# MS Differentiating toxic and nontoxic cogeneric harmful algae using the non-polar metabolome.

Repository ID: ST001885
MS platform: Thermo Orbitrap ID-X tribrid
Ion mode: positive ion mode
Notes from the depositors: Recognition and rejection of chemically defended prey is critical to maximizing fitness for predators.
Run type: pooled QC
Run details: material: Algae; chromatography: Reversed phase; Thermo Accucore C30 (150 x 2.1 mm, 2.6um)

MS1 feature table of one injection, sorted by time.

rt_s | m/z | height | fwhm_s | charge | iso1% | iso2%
158 | 482.457 | 6.4e5 | 7 | - | - | -
158 | 552.535 | 5.7e5 | 3 | - | - | -
159 | 703.680 | 1.8e6 | 3 | 1 | 58 | -
159 | 343.263 | 1.2e6 | 4 | 1 | 32 | -
159 | 660.484 | 1.1e6 | 9 | - | - | -
159 | 789.636 | 8.5e5 | 4 | 1 | 52 | -
159 | 754.526 | 8.2e5 | 3 | - | - | -
159 | 822.529 | 7.1e5 | 6 | - | - | -
159 | 657.497 | 5.8e5 | 6 | 1 | 60 | -
159 | 804.562 | 4.1e6 | 3 | 1 | 59 | 15
159 | 1032.662 | 7.6e5 | 4 | 1 | 72 | -
159 | 854.635 | 7.5e5 | 4 | 1 | 54 | -
159 | 922.560 | 7.1e5 | 5 | 1 | 60 | -
159 | 880.594 | 6.6e5 | 4 | - | - | -
159 | 759.481 | 5.8e5 | 4 | - | - | -
159 | 360.290 | 5.4e5 | 3 | - | - | -
160 | 889.602 | 2.2e6 | 5 | 1 | 43 | -
160 | 607.436 | 1.5e6 | 4 | 1 | 44 | -
160 | 868.570 | 1.3e6 | 4 | 1 | 76 | 35
160 | 990.703 | 1.3e6 | 3 | 1 | 83 | 22
160 | 1879.603 | 1.2e6 | 3 | - | - | -
160 | 684.483 | 1.0e6 | 5 | 1 | 40 | -
160 | 1709.012 | 9.6e5 | 3 | 1 | 101 | 60
160 | 799.592 | 8.8e5 | 5 | - | - | -
160 | 1018.646 | 8.3e5 | 4 | 1 | 70 | 43
160 | 333.242 | 8.0e5 | 3 | - | - | -
160 | 769.489 | 7.2e5 | 3 | - | - | -
161 | 976.599 | 3.8e6 | 4 | 1 | 45 | 14
161 | 875.584 | 1.3e6 | 3 | 1 | 51 | -
161 | 726.552 | 1.1e6 | 4 | 1 | 46 | -
161 | 755.521 | 9.8e5 | 3 | 1 | 47 | -
161 | 813.608 | 8.1e5 | 3 | - | - | -
161 | 666.473 | 7.3e5 | 8 | 1 | 29 | -
161 | 1803.072 | 6.6e5 | 2 | 1 | 90 | -
161 | 644.489 | 6.1e5 | 3 | - | - | -
161 | 766.583 | 2.0e6 | 3 | 1 | 54 | 24
161 | 756.541 | 1.7e6 | 5 | 1 | 41 | -
161 | 974.564 | 8.4e5 | 5 | 1 | 56 | 27
161 | 880.540 | 7.6e5 | 3 | 1 | 49 | 30
161 | 1803.573 | 5.8e5 | 3 | - | - | -
161 | 884.565 | 5.5e5 | 5 | 1 | 58 | -
162 | 368.425 | 4.2e6 | 4 | 1 | 28 | -
162 | 708.484 | 1.8e6 | 7 | 1 | 44 | -
162 | 798.588 | 1.3e6 | 6 | - | - | -
162 | 812.604 | 9.4e5 | 5 | - | - | -
162 | 800.603 | 7.8e5 | 5 | - | - | -
162 | 1884.057 | 7.6e5 | 5 | 1 | 122 | 76
162 | 976.651 | 7.4e5 | 4 | 1 | 58 | -
162 | 864.693 | 6.6e5 | 2 | 1 | 36 | -
162 | 668.489 | 6.1e5 | 8 | 1 | 43 | -
162 | 869.648 | 5.6e5 | 5 | 1 | 64 | -
162 | 828.599 | 3.5e6 | 4 | 1 | 49 | -
162 | 593.442 | 1.5e6 | 4 | 1 | 27 | -
162 | 724.557 | 1.2e6 | 4 | - | - | -
162 | 748.536 | 1.2e6 | 3 | 1 | 46 | -
162 | 654.494 | 1.1e6 | 6 | 1 | 39 | -
162 | 538.145 | 1.0e6 | 3 | 1 | 34 | -
162 | 388.342 | 1.0e6 | 9 | 1 | 29 | -
162 | 770.557 | 8.6e5 | 3 | 1 | 46 | -
162 | 561.415 | 7.6e5 | 4 | - | - | -
162 | 820.573 | 6.7e5 | 3 | 1 | 62 | -
162 | 642.473 | 6.7e5 | 8 | - | - | -
162 | 583.364 | 5.5e5 | 3 | - | - | -
163 | 583.415 | 4.0e6 | 4 | 1 | 49 | 7
163 | 436.342 | 3.3e6 | 3 | 1 | 22 | -
163 | 633.434 | 3.2e6 | 4 | 1 | 40 | 8
163 | 656.510 | 2.9e6 | 3 | 1 | 45 | 7
163 | 698.557 | 2.1e6 | 3 | 1 | 42 | -
163 | 712.572 | 1.3e6 | 3 | 1 | 55 | -
163 | 611.452 | 7.2e5 | 3 | 1 | 43 | -
163 | 800.568 | 6.8e5 | 4 | - | - | -
163 | 665.439 | 6.7e5 | 3 | - | - | -
163 | 654.515 | 5.5e5 | 4 | - | - | -
163 | 413.266 | 3.1e6 | 4 | 1 | 23 | -
163 | 416.373 | 2.8e6 | 4 | 1 | 26 | -
163 | 393.298 | 2.3e6 | 5 | 1 | 31 | -
163 | 730.583 | 1.9e6 | 3 | 1 | 47 | -
163 | 478.389 | 1.7e6 | 3 | 1 | 36 | -
163 | 866.635 | 1.2e6 | 3 | 1 | 65 | -
163 | 492.405 | 8.3e5 | 4 | 1 | 40 | -
163 | 713.439 | 7.1e5 | 3 | - | - | -
163 | 625.425 | 6.4e5 | 6 | 1 | 52 | -
163 | 458.420 | 6.4e5 | 9 | - | - | -
163 | 582.407 | 6.2e5 | 3 | - | - | -
164 | 540.499 | 9.0e5 | 9 | 1 | 31 | -
164 | 659.450 | 7.3e5 | 4 | 1 | 23 | -
164 | 279.159 | 6.1e5 | 8 | - | - | -
164 | 810.573 | 5.9e5 | 9 | - | - | -
164 | 742.637 | 4.7e6 | 3 | 1 | 50 | -
164 | 765.603 | 4.3e6 | 3 | 1 | 41 | -
164 | 708.416 | 2.5e6 | 3 | 1 | 50 | -
164 | 722.431 | 2.0e6 | 3 | 1 | 35 | -
164 | 746.596 | 1.7e6 | 3 | - | - | -
164 | 715.455 | 1.4e6 | 3 | 1 | 41 | -
164 | 647.450 | 1.4e6 | 3 | 1 | 43 | 30
164 | 741.640 | 1.3e6 | 3 | - | - | -
164 | 864.656 | 9.4e5 | 4 | 1 | 49 | 21
164 | 759.651 | 9.4e5 | 3 | - | - | -
164 | 714.552 | 6.4e5 | 4 | 1 | 46 | -
165 | 760.647 | 4.3e6 | 3 | 1 | 48 | -
165 | 381.298 | 3.7e6 | 2 | - | - | -
165 | 710.499 | 3.3e6 | 7 | 1 | 48 | 11
165 | 621.311 | 2.5e6 | 3 | 1 | 40 | -
165 | 666.369 | 1.8e6 | 3 | 1 | 34 | -
165 | 643.293 | 1.8e6 | 3 | - | - | -
165 | 739.606 | 1.3e6 | 2 | 1 | 43 | -
165 | 359.316 | 9.0e5 | 3 | 1 | 24 | -
165 | 955.539 | 8.5e5 | 2 | - | - | -
165 | 777.456 | 8.5e5 | 2 | 1 | 38 | -
165 | 396.347 | 8.3e5 | 3 | 1 | 23 | -
165 | 402.339 | 8.0e5 | 3 | - | - | -
165 | 693.492 | 5.9e5 | 10 | - | - | -
165 | 376.342 | 5.6e5 | 2 | - | - | -
165 | 772.500 | 3.6e6 | 3 | 1 | 45 | 13
165 | 732.541 | 1.3e6 | 4 | 1 | 52 | -
165 | 696.484 | 8.1e5 | 3 | - | - | -
165 | 694.466 | 6.4e5 | 4 | - | - | -
165 | 1717.047 | 6.4e5 | 3 | 1 | 130 | -
166 | 1150.794 | 1.3e6 | 2 | 1 | 69 | -
166 | 760.500 | 9.0e5 | 4 | - | - | -
166 | 904.524 | 7.5e5 | 4 | 1 | 58 | -
166 | 680.531 | 7.1e5 | 4 | - | - | -
166 | 749.462 | 5.7e5 | 4 | - | - | -
167 | 868.594 | 1.5e6 | 4 | 1 | 47 | -
167 | 768.477 | 1.2e6 | 3 | - | - | -
167 | 811.511 | 8.8e5 | 4 | - | - | -
167 | 848.625 | 6.2e5 | 3 | - | - | -
167 | 886.536 | 5.8e5 | 5 | - | - | -
167 | 805.429 | 5.6e5 | 5 | 1 | 57 | -
167 | 331.227 | 3.3e6 | 4 | 1 | 17 | -
167 | 1741.050 | 2.4e6 | 3 | 1 | 106 | 59
167 | 854.577 | 1.9e6 | 4 | 1 | 48 | -
167 | 886.583 | 7.1e5 | 6 | 1 | 86 | -
168 | 1555.921 | 4.2e6 | 4 | 1 | 108 | 64
168 | 754.477 | 4.0e6 | 4 | 1 | 42 | 12
168 | 642.494 | 2.1e6 | 6 | 1 | 35 | -
168 | 173.448 | 8.6e5 | 6 | - | - | -
168 | 756.541 | 3.2e6 | 3 | 1 | 52 | 10
168 | 794.556 | 2.4e6 | 3 | 1 | 48 | 13
168 | 694.504 | 1.7e6 | 7 | 1 | 55 | 13
168 | 692.488 | 1.4e6 | 9 | - | - | -
168 | 810.496 | 1.1e6 | 5 | 1 | 63 | 21
168 | 956.682 | 9.8e5 | 4 | 1 | 65 | -
168 | 670.525 | 8.7e5 | 2 | 1 | 35 | -
168 | 610.468 | 7.3e5 | 9 | - | - | -
168 | 662.499 | 6.5e5 | 5 | 1 | 53 | -
168 | 680.510 | 5.7e5 | 8 | - | - | -
169 | 806.557 | 2.5e6 | 4 | 1 | 51 | 16
169 | 728.568 | 2.1e6 | 4 | 1 | 62 | 11
169 | 979.539 | 9.8e5 | 4 | 1 | 67 | -
169 | 787.555 | 7.4e5 | 2 | - | - | -
169 | 367.336 | 1.2e6 | 3 | 1 | 41 | -
169 | 904.693 | 6.7e5 | 3 | - | - | -
169 | 622.504 | 5.6e5 | 4 | - | - | -
170 | 436.342 | 2.0e6 | 3 | - | - | -
170 | 636.505 | 5.8e5 | 4 | - | - | -
170 | 360.326 | 5.4e5 | 2 | - | - | -
170 | 884.667 | 9.1e5 | 2 | 1 | 36 | -
170 | 734.557 | 8.0e5 | 4 | - | - | -
170 | 706.526 | 7.8e5 | 4 | 1 | 37 | -
171 | 774.516 | 4.1e6 | 4 | 1 | 49 | 17
171 | 700.536 | 3.3e6 | 3 | 1 | 50 | 11
171 | 983.561 | 1.3e6 | 7 | - | - | -
171 | 874.641 | 1.3e6 | 4 | - | - | -
171 | 934.641 | 6.5e5 | 4 | 1 | 58 | -
171 | 946.641 | 6.0e5 | 4 | 1 | 81 | -
171 | 588.484 | 5.7e5 | 3 | - | - | -
172 | 736.515 | 2.3e6 | 5 | 1 | 64 | 16
172 | 1004.631 | 2.1e6 | 5 | 1 | 72 | -
172 | 868.651 | 1.6e6 | 4 | 1 | 55 | 21
172 | 750.552 | 1.6e6 | 3 | 1 | 44 | -
172 | 904.724 | 1.0e6 | 4 | 1 | 69 | -
172 | 623.536 | 7.6e5 | 3 | 1 | 44 | -
172 | 794.480 | 6.8e5 | 6 | - | - | -
172 | 940.651 | 6.1e5 | 5 | - | - | -
172 | 784.573 | 1.6e6 | 6 | 1 | 47 | -
172 | 769.489 | 1.4e6 | 4 | 1 | 64 | -
172 | 856.593 | 1.3e6 | 6 | 1 | 62 | -
172 | 870.609 | 9.4e5 | 6 | - | - | -
172 | 812.512 | 8.5e5 | 5 | - | - | -
172 | 848.625 | 7.8e5 | 6 | 1 | 60 | -
173 | 333.242 | 3.0e6 | 3 | 1 | 17 | -
173 | 688.536 | 2.9e6 | 4 | 1 | 43 | -
173 | 866.672 | 2.1e6 | 4 | 1 | 61 | 21
173 | 340.357 | 1.7e6 | 4 | 1 | 22 | -
173 | 635.467 | 8.2e5 | 4 | 1 | 40 | -
173 | 1377.969 | 7.6e5 | 3 | 1 | 55 | -
173 | 930.540 | 6.9e5 | 5 | - | - | -
173 | 1568.053 | 6.5e5 | 3 | 1 | 98 | -
173 | 744.541 | 3.9e6 | 4 | 1 | 50 | 14
173 | 850.560 | 2.3e6 | 5 | 1 | 48 | 26
173 | 984.577 | 1.1e6 | 4 | - | - | -
173 | 574.468 | 1.1e6 | 4 | 1 | 46 | -
173 | 1750.036 | 9.0e5 | 5 | 1 | 97 | 55
173 | 173.449 | 8.8e5 | 6 | - | - | -
173 | 1060.693 | 7.9e5 | 4 | 1 | 72 | -
173 | 1046.677 | 7.6e5 | 4 | - | - | -
173 | 742.477 | 6.8e5 | 4 | - | - | -
174 | 712.515 | 3.4e6 | 6 | 1 | 47 | 13
174 | 905.574 | 1.0e6 | 3 | 1 | 61 | -
174 | 902.614 | 7.7e5 | 6 | 1 | 63 | -
174 | 1006.637 | 6.1e5 | 5 | - | - | -
174 | 988.599 | 2.0e6 | 4 | 1 | 56 | 23
174 | 983.574 | 1.0e6 | 7 | - | - | -
174 | 840.640 | 9.4e5 | 4 | 1 | 61 | -
174 | 830.578 | 9.4e5 | 4 | 1 | 44 | -
174 | 530.442 | 8.2e5 | 5 | - | - | -
174 | 802.583 | 8.0e5 | 6 | - | - | -
174 | 826.619 | 6.7e5 | 3 | - | - | -
174 | 908.625 | 6.3e5 | 2 | - | - | -
174 | 772.615 | 5.8e5 | 3 | - | - | -
175 | 437.483 | 3.7e6 | 3 | 1 | 30 | -
175 | 612.483 | 1.5e6 | 3 | 1 | 36 | -
175 | 696.520 | 1.4e6 | 3 | 1 | 35 | -
175 | 975.667 | 1.2e6 | 3 | - | - | -
175 | 354.409 | 1.2e6 | 3 | 1 | 20 | -
175 | 436.342 | 9.8e5 | 7 | 1 | 41 | -
175 | 1000.599 | 9.2e5 | 3 | 1 | 74 | -
175 | 776.568 | 8.5e5 | 3 | 1 | 51 | -
175 | 636.483 | 7.1e5 | 3 | - | - | -
175 | 824.523 | 6.8e5 | 3 | 1 | 31 | -
175 | 740.546 | 6.1e5 | 5 | 1 | 57 | -
175 | 804.264 | 1.6e6 | 3 | 1 | 65 | 50
175 | 880.651 | 1.0e6 | 4 | - | - | -
175 | 640.515 | 6.4e5 | 3 | 1 | 34 | -
176 | 780.493 | 3.0e6 | 4 | 1 | 49 | 12
176 | 772.573 | 1.9e6 | 3 | 1 | 53 | -
176 | 958.698 | 1.3e6 | 6 | 1 | 58 | -
176 | 614.161 | 5.8e5 | 7 | - | - | -
176 | 875.636 | 1.1e6 | 4 | 1 | 71 | -
176 | 958.558 | 6.9e5 | 3 | - | - | -
176 | 722.536 | 5.5e5 | 6 | - | - | -
178 | 796.615 | 2.3e6 | 3 | 1 | 49 | 13
178 | 391.366 | 1.4e6 | 3 | 1 | 22 | -
178 | 759.661 | 9.6e5 | 6 | 1 | 50 | -
178 | 413.421 | 7.6e5 | 3 | - | - | -
178 | 506.442 | 6.6e5 | 3 | - | - | -
178 | 846.609 | 2.5e6 | 4 | 1 | 48 | -
178 | 871.620 | 1.7e6 | 3 | 1 | 62 | 24
178 | 414.442 | 1.0e6 | 4 | 1 | 30 | -
178 | 437.435 | 6.0e5 | 5 | - | - | -
178 | 710.578 | 5.9e5 | 3 | 1 | 54 | -
179 | 793.487 | 2.6e6 | 3 | 1 | 55 | 11
179 | 767.486 | 8.8e5 | 4 | 1 | 57 | -
179 | 442.473 | 6.2e5 | 4 | 1 | 29 | -
179 | 594.582 | 5.9e5 | 3 | - | - | -
179 | 720.541 | 1.8e6 | 4 | 1 | 38 | 9
179 | 790.562 | 1.3e6 | 7 | 1 | 60 | -
179 | 816.562 | 7.0e5 | 3 | 1 | 45 | -
179 | 720.520 | 6.7e5 | 8 | 1 | 56 | -
179 | 855.594 | 5.5e5 | 3 | - | - | -
180 | 774.567 | 8.0e5 | 5 | 1 | 51 | -
180 | 1228.705 | 7.0e5 | 4 | 1 | 72 | -
180 | 1607.028 | 4.6e6 | 3 | 1 | 113 | 58
180 | 1611.983 | 2.2e6 | 3 | 1 | 104 | 60
180 | 612.164 | 1.5e6 | 8 | 1 | 46 | -
180 | 706.719 | 1.4e6 | 4 | 1 | 35 | -
180 | 1006.698 | 1.1e6 | 3 | 1 | 48 | -
180 | 732.541 | 9.0e5 | 3 | 1 | 51 | -
180 | 882.609 | 8.9e5 | 3 | 1 | 64 | -
180 | 839.542 | 7.3e5 | 3 | - | - | -
180 | 896.625 | 6.3e5 | 3 | 1 | 85 | -
181 | 801.553 | 4.4e6 | 3 | 1 | 44 | 13
181 | 752.567 | 3.1e6 | 3 | 1 | 48 | -
181 | 771.588 | 2.4e6 | 3 | 1 | 45 | -
181 | 746.536 | 2.4e6 | 3 | 1 | 63 | -
181 | 633.452 | 1.9e6 | 3 | 1 | 50 | -
181 | 1163.881 | 1.3e6 | 3 | 1 | 59 | 28
181 | 838.527 | 1.1e6 | 3 | 1 | 62 | -
181 | 974.648 | 9.8e5 | 4 | 1 | 68 | 44
181 | 1751.053 | 9.5e5 | 2 | 1 | 73 | 54
181 | 621.472 | 9.3e5 | 5 | 1 | 43 | -
181 | 1007.860 | 8.0e5 | 3 | 1 | 47 | -
181 | 670.525 | 7.8e5 | 3 | - | - | -
181 | 331.227 | 7.6e5 | 3 | - | - | -
181 | 1651.022 | 6.4e5 | 2 | 1 | 96 | 57
181 | 359.258 | 6.1e5 | 3 | - | - | -
181 | 752.589 | 2.9e6 | 3 | 1 | 53 | 15
181 | 662.499 | 1.7e6 | 10 | 1 | 41 | -
181 | 824.531 | 1.0e6 | 3 | 1 | 57 | -
181 | 508.556 | 8.2e5 | 4 | - | - | -
181 | 829.584 | 7.2e5 | 3 | 1 | 69 | -
181 | 714.531 | 5.6e5 | 4 | - | - | -
182 | 736.573 | 1.9e6 | 4 | 1 | 52 | -
182 | 828.599 | 1.3e6 | 4 | 1 | 71 | 38
182 | 690.531 | 1.0e6 | 5 | 1 | 64 | -
183 | 961.511 | 5.6e5 | 4 | - | - | -
183 | 751.491 | 5.4e5 | 8 | - | - | -
183 | 740.604 | 4.2e6 | 4 | 1 | 47 | 10
183 | 666.552 | 1.5e6 | 3 | 1 | 47 | -
183 | 744.520 | 1.4e6 | 3 | 1 | 51 | -
183 | 830.509 | 1.3e6 | 4 | 1 | 46 | -
183 | 173.449 | 1.2e6 | 4 | - | - | -
183 | 772.551 | 7.9e5 | 3 | 1 | 62 | -
183 | 884.604 | 7.1e5 | 8 | 1 | 37 | -
183 | 419.316 | 6.3e5 | 13 | - | - | -
183 | 748.542 | 5.5e5 | 6 | - | - | -
183 | 589.446 | 5.4e5 | 5 | 1 | 56 | -
184 | 978.615 | 3.2e6 | 4 | 1 | 60 | 18
184 | 606.476 | 1.5e6 | 4 | 1 | 38 | -
184 | 661.465 | 2.8e6 | 4 | 1 | 37 | 9
184 | 639.483 | 7.5e5 | 4 | - | - | -
184 | 909.679 | 6.9e5 | 4 | 1 | 57 | -
184 | 839.600 | 5.9e5 | 4 | - | - | -
184 | 312.326 | 5.5e5 | 3 | - | - | -
185 | 758.557 | 2.7e6 | 5 | 1 | 54 | -
185 | 682.525 | 1.2e6 | 7 | 1 | 50 | -
185 | 793.486 | 9.7e5 | 4 | - | - | -
185 | 614.499 | 7.4e5 | 5 | 1 | 39 | -
185 | 788.531 | 4.5e6 | 4 | 1 | 56 | -
185 | 1066.652 | 3.1e6 | 3 | 1 | 57 | 23
185 | 338.342 | 1.4e6 | 7 | 1 | 29 | -
185 | 868.570 | 1.1e6 | 3 | 1 | 64 | -
185 | 675.676 | 9.5e5 | 2 | 1 | 53 | -
185 | 742.583 | 7.5e5 | 3 | 1 | 63 | -
185 | 667.455 | 6.5e5 | 4 | - | - | -
185 | 752.604 | 6.0e5 | 6 | - | - | -
185 | 822.609 | 5.6e5 | 3 | - | - | -
186 | 724.534 | 3.7e6 | 3 | 1 | 48 | -
186 | 708.562 | 2.2e6 | 4 | 1 | 37 | 38
186 | 882.667 | 6.3e5 | 6 | - | - | -
187 | 784.572 | 5.6e5 | 9 | - | - | -
188 | 1611.059 | 4.6e6 | 3 | 1 | 102 | 55
188 | 1616.015 | 3.0e6 | 3 | 1 | 84 | 64
188 | 1439.022 | 2.3e6 | 3 | 1 | 79 | 48
188 | 635.467 | 2.0e6 | 3 | 1 | 44 | -
188 | 760.573 | 1.6e6 | 4 | 1 | 78 | -
188 | 173.448 | 1.2e6 | 3 | - | - | -
188 | 333.242 | 9.4e5 | 4 | - | - | -
188 | 797.519 | 8.6e5 | 3 | 1 | 27 | -
188 | 840.543 | 8.3e5 | 4 | 1 | 53 | -
188 | 698.499 | 7.4e5 | 4 | 1 | 49 | -
188 | 860.625 | 7.3e5 | 7 | - | - | -
188 | 884.625 | 6.4e5 | 4 | 1 | 60 | -
188 | 796.572 | 5.9e5 | 3 | - | - | -
188 | 742.562 | 5.8e5 | 4 | - | - | -
188 | 670.468 | 2.3e6 | 3 | 1 | 39 | 16
188 | 622.423 | 6.5e5 | 2 | 1 | 50 | -
189 | 832.524 | 3.4e6 | 4 | 1 | 54 | 10
189 | 622.525 | 2.4e6 | 3 | 1 | 23 | -
189 | 958.571 | 1.0e6 | 3 | 1 | 41 | -
189 | 898.640 | 1.0e6 | 3 | - | - | -
189 | 740.546 | 7.8e5 | 5 | - | - | -
189 | 938.672 | 6.4e5 | 8 | 1 | 73 | -
189 | 610.447 | 2.4e6 | 4 | 1 | 36 | -
189 | 826.546 | 1.6e6 | 4 | 1 | 59 | -
189 | 642.473 | 9.7e5 | 10 | 1 | 50 | -
189 | 670.504 | 8.9e5 | 7 | - | - | -
189 | 1580.025 | 6.4e5 | 2 | 1 | 82 | -
190 | 832.594 | 2.3e6 | 4 | 1 | 54 | 19
190 | 876.656 | 1.5e6 | 5 | 1 | 56 | -
190 | 730.583 | 8.6e5 | 3 | 1 | 53 | -
190 | 1028.631 | 7.6e5 | 4 | 1 | 45 | -
190 | 714.531 | 6.4e5 | 5 | - | - | -
190 | 760.513 | 5.7e5 | 3 | - | - | -
190 | 605.420 | 2.2e6 | 3 | 1 | 40 | -
190 | 587.410 | 1.7e6 | 3 | 1 | 40 | -
190 | 787.464 | 1.6e6 | 3 | 1 | 43 | -
190 | 830.614 | 1.2e6 | 7 | 1 | 60 | -
190 | 649.458 | 8.3e5 | 4 | 1 | 43 | -
190 | 1231.815 | 8.2e5 | 3 | - | - | -
190 | 843.502 | 8.1e5 | 3 | - | - | -
190 | 646.504 | 8.0e5 | 9 | - | - | -
190 | 616.515 | 7.8e5 | 2 | - | - | -
190 | 383.400 | 6.4e5 | 4 | - | - | -
191 | 888.635 | 4.7e6 | 3 | 1 | 63 | 17
191 | 906.538 | 3.0e6 | 3 | 1 | 58 | 16
191 | 812.604 | 2.2e6 | 5 | 1 | 69 | 16
191 | 870.588 | 1.6e6 | 6 | 1 | 81 | -
191 | 331.227 | 1.1e6 | 3 | - | - | -
191 | 598.447 | 1.0e6 | 3 | 1 | 31 | -
191 | 930.645 | 9.0e5 | 7 | 1 | 55 | -
191 | 841.579 | 7.2e5 | 7 | - | - | -
191 | 1386.921 | 7.1e5 | 3 | 1 | 94 | -
191 | 800.604 | 6.7e5 | 2 | - | - | -
191 | 798.588 | 5.7e5 | 8 | - | - | -
191 | 664.536 | 1.7e6 | 3 | 1 | 38 | 32
191 | 436.342 | 9.2e5 | 3 | 1 | 27 | -
191 | 582.546 | 6.2e5 | 7 | 1 | 34 | -
191 | 638.499 | 5.7e5 | 6 | - | - | -
191 | 797.555 | 5.4e5 | 3 | - | - | -
192 | 814.583 | 2.3e6 | 4 | 1 | 49 | -
192 | 818.578 | 1.8e6 | 3 | 1 | 56 | -
192 | 611.467 | 6.0e5 | 4 | 1 | 52 | -
192 | 622.504 | 5.5e5 | 5 | 1 | 30 | -
192 | 878.282 | 1.5e6 | 2 | 1 | 66 | 61
192 | 738.515 | 1.3e6 | 4 | 1 | 71 | -
192 | 1116.668 | 7.8e5 | 5 | 1 | 62 | -
193 | 1021.592 | 7.2e5 | 3 | - | - | -
194 | 728.567 | 1.7e6 | 6 | 1 | 50 | -
194 | 856.558 | 2.2e6 | 4 | 1 | 63 | 24
194 | 879.978 | 8.4e5 | 2 | - | - | -
194 | 865.322 | 8.3e5 | 2 | - | - | -
194 | 762.588 | 7.9e5 | 3 | - | - | -
195 | 578.499 | 3.0e6 | 3 | 1 | 30 | -
195 | 1766.183 | 5.8e5 | 2 | 1 | 141 | -
195 | 788.604 | 4.0e6 | 3 | 1 | 54 | -
195 | 904.599 | 3.3e6 | 4 | 1 | 67 | -
195 | 620.492 | 2.8e6 | 3 | 1 | 38 | -
195 | 838.619 | 1.4e6 | 4 | 1 | 66 | -
